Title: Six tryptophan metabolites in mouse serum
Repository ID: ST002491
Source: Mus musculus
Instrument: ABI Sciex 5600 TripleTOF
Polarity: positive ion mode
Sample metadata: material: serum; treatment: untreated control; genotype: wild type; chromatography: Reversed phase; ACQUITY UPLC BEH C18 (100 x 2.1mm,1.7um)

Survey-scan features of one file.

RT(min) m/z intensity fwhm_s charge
11.37 299.147 8.2e2 21 -
11.37 413.265 5.9e2 17 -
11.37 357.189 5.8e2 21 -
11.37 533.328 5.3e2 29 -
11.37 113.963 4.9e2 88 -
11.37 445.277 4.8e2 14 -
11.37 307.084 4.5e2 10 -
11.37 442.335 4.3e2 24 -
11.37 131.929 4.2e2 43 -
11.37 241.884 4.1e2 21 -
11.37 627.431 3.7e2 43 -
11.37 233.115 3.4e2 12 -
11.37 500.379 3.3e2 29 -
11.37 628.430 3.2e2 29 -
11.37 97.968 3.1e2 67 -
11.37 368.267 3.0e2 38 -
11.37 470.332 2.9e2 26 -
11.37 289.200 2.9e2 10 -
11.37 611.400 2.8e2 14 -
11.37 53.016 2.8e2 138 -
11.37 528.373 2.5e2 38 -
11.37 184.058 2.4e2 21 -
11.37 217.105 2.3e2 33 -
11.37 685.469 2.3e2 10 -
11.37 261.111 2.3e2 14 -
11.37 85.941 2.2e2 19 -
11.37 258.887 2.1e2 19 -
11.37 133.928 2.1e2 24 -
11.37 369.194 2.1e2 12 -
11.37 108.080 2.0e2 14 -
11.37 236.938 2.0e2 19 -
11.37 69.993 1.9e2 43 -
11.37 84.994 1.9e2 45 -
11.37 313.905 1.8e2 17 -
11.37 302.165 1.8e2 17 -
11.37 125.964 1.7e2 12 -
11.37 216.129 1.5e2 14 -
11.37 90.507 1.5e2 14 -
11.37 490.307 1.4e2 14 -
11.37 255.059 1.4e2 12 -
